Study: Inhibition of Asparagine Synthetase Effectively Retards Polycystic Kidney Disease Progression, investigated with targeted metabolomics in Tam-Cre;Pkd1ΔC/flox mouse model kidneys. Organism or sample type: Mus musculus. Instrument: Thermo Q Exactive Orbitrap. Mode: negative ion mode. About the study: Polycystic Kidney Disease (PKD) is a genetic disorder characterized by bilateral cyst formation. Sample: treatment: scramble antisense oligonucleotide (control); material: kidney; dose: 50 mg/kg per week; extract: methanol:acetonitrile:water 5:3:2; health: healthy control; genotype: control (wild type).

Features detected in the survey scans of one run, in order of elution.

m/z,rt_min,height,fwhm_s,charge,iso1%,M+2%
787.532,2.08,2.3e5,12,-,-,-
237.150,2.08,1.9e5,2,-,-,-
286.202,2.08,1.9e5,1,-,-,-
537.331,2.08,1.6e5,2,-,-,-
758.498,2.08,1.4e5,10,1,36,-
166.051,2.08,1.0e5,4,-,-,-
93.824,2.08,6.7e4,1,-,-,-
608.320,2.08,6.5e4,4,-,-,-
481.300,2.08,6.2e4,3,-,-,-
585.328,2.09,2.8e5,1,-,-,-
305.176,2.09,1.1e5,3,-,-,-
408.269,2.09,1.0e5,5,-,-,-
226.181,2.09,9.6e4,1,-,-,-
598.372,2.09,9.6e4,2,-,-,-
365.210,2.09,7.3e4,3,-,-,-
224.028,2.09,4.4e5,1,-,-,-
341.270,2.09,1.9e5,1,-,-,-
357.228,2.09,1.7e5,3,-,-,-
180.957,2.09,1.2e5,13,-,-,-
285.065,2.09,8.1e4,1,-,-,-
893.611,2.09,6.8e4,10,-,-,-
355.107,2.10,6.5e4,10,-,-,-
283.191,2.10,3.1e5,2,-,-,-
120.032,2.10,2.2e5,28,-,-,-
419.283,2.10,1.9e5,11,-,-,-
358.242,2.10,1.8e5,1,-,-,-
508.341,2.10,1.6e5,2,-,-,-
163.040,2.10,1.2e5,1,-,-,-
694.430,2.10,1.0e5,6,-,-,-
560.330,2.10,9.2e4,3,-,-,-
241.217,2.10,7.9e4,3,-,-,-
351.216,2.10,7.4e4,4,-,-,-
365.182,2.10,6.3e4,4,-,-,-
191.108,2.11,6.0e5,1,-,-,-
259.137,2.11,4.3e5,2,-,-,-
193.123,2.11,4.3e5,1,-,-,-
640.292,2.11,2.7e5,4,1,50,-
638.368,2.11,9.7e4,4,-,-,-
523.419,2.11,6.7e4,1,-,-,-
211.127,2.11,1.9e5,9,-,-,-
207.106,2.11,1.8e5,3,-,-,-
464.315,2.11,1.5e5,2,-,-,-
840.573,2.11,9.3e4,4,-,-,-
585.352,2.11,9.2e4,3,-,-,-
395.244,2.11,1.5e5,1,-,-,-
177.092,2.11,1.1e5,1,-,-,-
261.985,2.11,8.1e4,7,-,-,-
559.337,2.11,7.5e4,4,-,-,-
377.200,2.11,6.8e4,1,-,-,-
255.160,2.11,6.7e4,2,-,-,-
371.138,2.12,6.1e5,11,1,12,13
357.123,2.12,4.4e5,12,-,-,-
251.060,2.12,2.1e5,1,-,-,-
97.328,2.12,1.6e5,2,-,-,-
315.197,2.12,1.2e5,1,-,-,-
180.067,2.12,1.1e5,2,-,-,-
287.186,2.12,1.0e5,2,-,-,-
93.824,2.12,8.7e4,1,-,-,-
182.955,2.12,6.4e4,3,-,-,-
99.045,2.12,6.2e4,9,-,-,-
624.352,2.12,6.2e4,1,-,-,-
80.917,2.12,5.5e5,1,-,-,-
195.139,2.12,1.9e5,2,-,-,-
167.108,2.12,1.2e5,1,-,-,-
367.168,2.12,8.7e4,8,-,-,-
393.313,2.12,7.8e4,5,-,-,-
399.239,2.12,7.6e4,2,-,-,-
319.177,2.12,7.1e4,6,-,-,-
806.498,2.13,3.2e5,8,1,57,-
558.334,2.13,2.4e5,3,-,-,-
169.123,2.13,2.2e5,3,-,-,-
865.579,2.13,1.9e5,10,-,-,-
341.233,2.13,1.6e5,2,-,-,-
373.045,2.13,1.1e5,2,-,-,-
384.258,2.13,9.4e4,1,-,-,-
245.103,2.13,8.4e4,6,-,-,-
384.176,2.13,7.7e4,5,-,-,-
888.576,2.13,7.2e4,10,-,-,-
157.123,2.13,5.8e5,1,-,-,-
223.134,2.13,2.8e5,1,-,-,-
435.278,2.13,1.5e5,9,-,-,-
375.257,2.13,1.5e5,4,-,-,-
824.545,2.13,1.2e5,4,-,-,-
313.202,2.13,1.2e5,3,-,-,-
343.107,2.13,7.9e4,1,-,-,-
495.300,2.13,6.2e4,1,-,-,-
297.207,2.13,6.2e4,4,-,-,-
444.198,2.14,1.3e5,3,-,-,-
325.079,2.14,1.1e5,1,-,-,-
430.182,2.14,1.1e5,15,-,-,-
341.252,2.14,7.6e4,2,-,-,-
767.543,2.14,7.2e4,1,-,-,-
878.591,2.14,6.4e4,2,-,-,-
357.247,2.14,2.1e5,13,-,-,-
222.077,2.14,1.5e5,2,-,-,-
219.103,2.14,1.4e5,1,-,-,-
249.150,2.14,1.4e5,1,-,-,-
207.139,2.14,1.3e5,2,-,-,-
243.160,2.14,1.2e5,4,-,-,-
498.263,2.14,1.0e5,1,-,-,-
445.200,2.15,6.6e5,1,1,21,-
431.184,2.15,4.7e5,1,-,-,-
313.238,2.15,2.5e5,3,1,24,-
253.123,2.15,2.3e5,1,-,-,-
375.307,2.15,1.2e5,13,-,-,-
420.251,2.15,1.2e5,1,-,-,-
902.521,2.15,7.4e4,2,-,-,-
417.322,2.15,6.0e4,2,-,-,-
371.244,2.15,5.9e5,1,1,26,-
285.207,2.15,5.2e5,1,-,-,-
97.328,2.15,1.8e5,2,-,-,-
434.266,2.15,1.5e5,1,-,-,-
359.262,2.15,1.3e5,7,-,-,-
351.217,2.15,1.2e5,4,-,-,-
299.223,2.15,1.2e5,2,-,-,-
442.329,2.15,9.2e4,1,-,-,-
185.155,2.15,7.1e4,6,-,-,-
427.201,2.15,6.8e4,6,-,-,-
387.275,2.15,6.2e4,7,-,-,-
473.218,2.15,6.7e5,1,1,29,-
241.181,2.15,5.4e5,2,1,21,-
839.487,2.15,4.6e5,1,1,56,-
708.446,2.15,3.0e5,6,1,43,-
459.202,2.15,2.4e5,1,-,-,-
375.277,2.15,1.8e5,6,-,-,-
339.236,2.15,1.7e5,12,-,-,-
305.186,2.15,1.0e5,2,-,-,-
892.607,2.15,9.4e4,3,-,-,-
792.531,2.15,8.4e4,4,-,-,-
187.098,2.15,7.9e4,4,-,-,-
327.181,2.15,7.6e4,6,-,-,-
851.564,2.15,7.6e4,18,-,-,-
348.203,2.15,6.4e4,4,-,-,-
864.576,2.16,2.9e5,13,-,-,-
556.318,2.16,9.7e4,4,-,-,-
384.176,2.16,8.8e4,4,-,-,-
387.239,2.16,8.6e4,3,-,-,-
389.236,2.16,7.3e4,4,-,-,-
375.317,2.16,6.6e4,2,-,-,-
117.929,2.16,6.6e5,15,-,-,-
631.516,2.16,2.6e5,1,-,-,-
736.519,2.16,2.4e5,1,-,-,-
521.387,2.16,1.7e5,5,-,-,-
638.277,2.16,1.4e5,2,-,-,-
604.462,2.16,9.0e4,1,-,-,-
565.396,2.16,7.7e4,1,-,-,-
761.574,2.16,7.1e4,4,-,-,-
319.231,2.16,6.6e4,1,-,-,-
225.112,2.16,6.2e4,2,-,-,-
96.167,2.17,3.7e5,1,-,-,-
446.170,2.17,3.7e5,19,-,-,-
417.268,2.17,3.0e5,10,-,-,-
307.200,2.17,2.0e5,8,-,-,-
413.166,2.17,2.0e5,8,-,-,-
321.063,2.17,1.8e5,1,-,-,-
421.263,2.17,1.3e5,14,-,-,-
523.294,2.17,1.1e5,1,-,-,-
312.254,2.17,9.8e4,1,-,-,-
219.088,2.17,7.8e4,18,-,-,-
406.307,2.17,7.6e4,6,-,-,-
155.071,2.17,7.1e4,10,-,-,-
134.035,2.17,6.8e4,6,-,-,-
429.180,2.17,6.1e5,15,-,-,-
443.196,2.17,5.8e5,9,-,-,-
353.207,2.17,2.8e5,8,-,-,-
427.182,2.17,2.4e5,8,-,-,-
293.176,2.17,2.1e5,1,-,-,-
405.268,2.17,1.6e5,11,-,-,-
253.181,2.17,1.2e5,4,-,-,-
385.171,2.17,9.4e4,4,-,-,-
585.492,2.17,9.0e4,2,-,-,-
307.078,2.17,8.3e4,2,-,-,-
91.305,2.17,6.8e4,10,-,-,-
96.279,2.18,5.2e5,1,-,-,-
965.427,2.18,3.6e5,1,1,69,-
97.328,2.18,2.1e5,1,-,-,-
343.267,2.18,1.7e5,8,-,-,-
289.087,2.18,7.3e4,1,-,-,-
194.082,2.18,4.9e5,1,-,-,-
574.451,2.18,2.3e5,1,-,-,-
297.171,2.18,1.9e5,1,-,-,-
653.358,2.18,1.8e5,3,-,-,-
384.178,2.18,1.0e5,5,-,-,-
372.139,2.18,9.9e4,2,-,-,-
688.582,2.18,8.3e4,5,-,-,-
377.273,2.18,7.5e4,2,-,-,-
373.278,2.18,7.1e4,3,-,-,-
471.264,2.18,6.1e4,2,-,-,-
368.219,2.19,2.6e5,6,-,-,-
268.947,2.19,1.8e5,1,-,-,-
612.404,2.19,1.7e5,7,-,-,-
354.203,2.19,1.3e5,6,-,-,-
363.185,2.19,1.3e5,6,-,-,-
654.360,2.19,1.2e5,5,-,-,-
309.207,2.19,1.2e5,1,-,-,-
503.163,2.19,1.1e5,10,-,-,-
547.422,2.19,1.0e5,12,-,-,-
93.824,2.19,1.0e5,4,-,-,-
283.155,2.19,6.6e4,2,-,-,-
329.234,2.19,6.5e4,7,-,-,-
93.501,2.19,2.4e5,1,-,-,-
389.273,2.20,4.5e5,15,1,28,-
267.197,2.20,2.3e5,2,-,-,-
297.280,2.20,2.1e5,7,-,-,-
327.218,2.20,2.1e5,2,-,-,-
403.252,2.20,1.7e5,5,-,-,-
780.592,2.20,9.5e4,6,-,-,-
431.177,2.20,7.8e4,4,-,-,-
403.289,2.20,7.3e5,13,-,-,-
389.296,2.20,6.5e5,15,1,10,39
473.385,2.20,5.2e5,27,-,-,-
367.161,2.20,3.4e5,8,-,-,-
405.304,2.20,3.1e5,10,-,-,-
451.291,2.20,3.1e5,8,-,-,-
617.482,2.20,2.8e5,6,-,-,-
412.170,2.20,2.7e5,7,-,-,-
525.434,2.20,2.7e5,1,-,-,-
579.357,2.20,2.3e5,6,-,-,-
501.344,2.20,2.1e5,1,-,-,-
421.299,2.20,2.0e5,8,-,-,-
407.283,2.20,1.7e5,4,-,-,-
515.235,2.20,1.2e5,8,-,-,-
253.145,2.20,1.1e5,1,-,-,-
457.212,2.20,1.0e5,8,-,-,-
510.263,2.20,9.9e4,7,-,-,-
455.276,2.20,9.8e4,2,-,-,-
829.580,2.20,9.3e4,4,-,-,-
489.147,2.20,8.6e4,14,-,-,-
481.303,2.20,7.7e4,5,-,-,-
385.154,2.20,6.2e4,4,-,-,-
871.624,2.20,6.1e4,2,-,-,-
383.175,2.20,6.7e5,12,-,-,-
430.871,2.20,6.4e5,1,-,-,-
352.202,2.20,5.7e5,6,-,-,-
311.223,2.20,4.6e5,2,1,20,-
403.325,2.20,4.5e5,16,1,23,-
426.877,2.20,4.5e5,1,-,-,-
366.168,2.20,3.3e5,11,-,-,-
488.895,2.20,3.0e5,1,-,-,-
432.868,2.20,2.8e5,1,-,-,-
474.879,2.20,2.5e5,1,-,-,-
97.328,2.20,2.5e5,2,-,-,-
381.195,2.20,2.0e5,11,-,-,-
490.892,2.20,1.7e5,1,-,-,-
486.898,2.20,1.5e5,1,-,-,-
389.255,2.20,1.1e5,4,-,-,-
389.283,2.20,1.0e5,2,-,-,-
93.824,2.20,9.7e4,1,-,-,-
417.322,2.20,8.9e4,5,-,-,-
545.264,2.20,6.2e4,2,-,-,-
611.402,2.21,4.4e5,8,-,-,-
225.150,2.21,3.7e5,2,-,-,-
316.908,2.21,1.8e5,1,-,-,-
207.106,2.21,1.7e5,2,-,-,-
779.590,2.21,1.5e5,5,-,-,-
469.292,2.21,1.3e5,5,-,-,-
613.400,2.21,1.1e5,2,-,-,-
343.249,2.21,9.1e4,3,-,-,-
612.386,2.21,7.8e4,6,-,-,-
99.020,2.21,7.1e4,1,-,-,-
96.391,2.21,4.7e5,1,-,-,-
917.428,2.21,3.7e5,2,1,49,-
269.212,2.21,3.6e5,2,-,-,-
404.292,2.21,1.8e5,9,-,-,-
136.863,2.21,1.4e5,4,-,-,-
967.441,2.21,1.3e5,3,-,-,-
405.286,2.21,1.0e5,4,-,-,-
137.892,2.21,1.0e5,19,-,-,-
677.449,2.21,9.4e4,3,-,-,-
315.254,2.22,3.5e5,2,-,-,-
361.278,2.22,2.2e5,14,-,-,-
474.388,2.22,1.7e5,4,-,-,-
307.205,2.22,1.0e5,2,-,-,-
85.030,2.22,6.2e4,3,-,-,-
90.946,2.22,5.9e5,2,-,-,-
587.471,2.22,5.6e5,1,1,36,-
392.318,2.22,2.7e5,29,-,-,-
450.297,2.22,2.6e5,6,-,-,-
563.380,2.22,2.5e5,1,-,-,-
299.223,2.22,1.9e5,2,-,-,-
385.260,2.22,1.3e5,5,-,-,-
91.057,2.22,1.1e5,2,-,-,-
495.300,2.22,8.9e4,3,-,-,-
332.244,2.23,7.4e5,1,1,15,-
389.326,2.23,6.5e5,34,-,-,-
314.078,2.23,6.1e5,1,-,-,-
80.917,2.23,6.0e5,21,-,-,-
593.373,2.23,4.6e5,30,-,-,-
91.022,2.23,4.5e5,2,-,-,-
96.503,2.23,3.7e5,2,-,-,-
297.047,2.23,3.0e5,1,-,-,-
509.261,2.23,2.9e5,8,-,-,-
97.328,2.23,2.7e5,1,-,-,-
183.139,2.23,2.2e5,2,-,-,-
116.926,2.23,2.2e5,2,-,-,-
467.232,2.23,1.5e5,21,-,-,-
134.047,2.23,1.4e5,21,-,-,-
116.924,2.23,1.0e5,2,-,-,-
792.531,2.23,1.0e5,5,-,-,-
96.614,2.23,8.8e4,2,-,-,-
525.310,2.23,6.7e4,5,-,-,-
723.516,2.23,3.5e5,5,-,-,-
507.304,2.23,3.2e5,1,-,-,-
249.150,2.23,3.0e5,1,-,-,-
838.560,2.23,2.9e5,5,1,62,-
836.544,2.23,2.3e5,4,-,-,-
455.268,2.23,1.8e5,4,-,-,-
393.312,2.23,1.1e5,6,-,-,-
797.515,2.23,1.1e5,2,-,-,-
345.283,2.23,1.0e5,6,-,-,-
539.326,2.23,9.6e4,5,-,-,-
758.497,2.23,9.4e4,2,-,-,-
424.274,2.23,7.7e4,2,-,-,-
593.389,2.23,6.5e4,7,-,-,-
611.037,2.24,5.1e5,1,-,-,-
88.279,2.24,4.2e5,2,-,-,-
93.725,2.24,4.0e5,2,-,-,-
563.450,2.24,2.4e5,1,-,-,-
805.503,2.24,1.7e5,2,-,-,-
325.239,2.24,1.4e5,3,-,-,-
165.041,2.24,1.2e5,5,-,-,-
592.866,2.24,1.2e5,7,1,47,-
399.275,2.24,1.1e5,1,-,-,-
97.579,2.24,6.3e4,10,-,-,-
313.239,2.24,6.8e5,2,1,29,-
789.548,2.24,2.4e5,6,-,-,-
786.508,2.24,2.2e5,5,1,57,-
93.836,2.24,2.0e5,1,-,-,-
894.431,2.24,1.4e5,1,-,-,-
713.494,2.24,1.4e5,8,-,-,-
586.993,2.24,1.1e5,1,-,-,-
717.472,2.24,9.2e4,2,-,-,-
93.824,2.24,9.2e4,11,-,-,-
824.545,2.24,7.7e4,6,-,-,-
833.516,2.24,1.3e5,6,-,-,-
618.484,2.24,1.1e5,11,-,-,-
248.582,2.24,8.6e4,2,-,-,-
160.038,2.24,7.8e4,4,-,-,-
330.292,2.24,7.5e4,5,-,-,-
645.532,2.25,3.1e5,2,1,40,-
855.502,2.25,2.7e5,2,1,51,-
537.310,2.25,1.8e5,1,-,-,-
760.513,2.25,1.6e5,5,1,41,-
724.520,2.25,1.5e5,4,-,-,-
115.004,2.25,1.0e5,9,-,-,-
101.024,2.25,1.0e5,2,-,-,-
784.506,2.25,7.7e4,2,-,-,-
243.197,2.25,4.5e5,1,-,-,-
97.328,2.25,2.8e5,2,-,-,-
136.863,2.25,2.1e5,3,-,-,-
388.155,2.25,1.9e5,2,-,-,-
421.148,2.25,1.5e5,10,-,-,-
427.190,2.25,1.2e5,6,-,-,-
75.009,2.25,9.5e4,2,-,-,-
82.610,2.25,8.0e4,2,-,-,-
452.294,2.25,7.4e4,2,-,-,-
378.301,2.26,1.1e5,8,-,-,-
611.329,2.26,8.3e4,5,-,-,-
99.020,2.26,8.1e4,4,-,-,-
91.058,2.26,3.7e5,2,-,-,-
874.491,2.26,2.1e5,6,-,-,-
368.193,2.26,1.4e5,12,-,-,-
723.981,2.26,1.3e5,2,-,-,-
156.912,2.26,1.1e5,6,-,-,-
259.119,2.26,8.4e4,3,-,-,-
548.241,2.26,8.0e4,2,-,-,-
223.028,2.26,7.5e4,3,-,-,-
407.266,2.27,7.4e5,22,-,-,-
722.513,2.27,7.2e5,12,-,-,-
788.545,2.27,4.2e5,7,-,-,-
835.533,2.27,3.6e5,6,-,-,-
96.615,2.27,3.2e5,2,-,-,-
787.533,2.27,2.9e5,4,-,-,-
106.041,2.27,2.3e5,2,-,-,-
325.079,2.27,2.3e5,1,-,-,-
419.152,2.27,2.2e5,20,-,-,-
597.368,2.27,1.9e5,9,1,33,-
96.727,2.27,1.7e5,2,-,-,-
809.515,2.27,1.5e5,4,-,-,-
687.578,2.27,1.3e5,9,-,-,-
902.522,2.27,1.3e5,21,-,-,-
758.500,2.27,1.1e5,5,-,-,-
168.989,2.27,1.0e5,9,-,-,-
419.283,2.27,9.3e4,3,-,-,-
363.185,2.27,7.3e4,3,-,-,-
327.254,2.27,3.7e5,1,-,-,-
740.524,2.27,2.9e5,14,1,54,-
295.228,2.27,2.4e5,2,-,-,-
749.532,2.27,2.3e5,5,-,-,-
714.508,2.27,1.4e5,11,-,-,-
471.264,2.27,1.4e5,5,-,-,-
725.996,2.27,1.3e5,5,2,80,-
789.527,2.27,1.2e5,4,-,-,-
624.203,2.27,9.9e4,1,-,-,-
160.937,2.27,9.8e4,3,-,-,-
137.892,2.27,9.2e4,2,-,-,-
84.009,2.28,1.1e5,4,-,-,-
266.151,2.28,1.0e5,6,-,-,-
495.300,2.28,9.4e4,2,-,-,-
424.274,2.28,6.8e4,1,-,-,-
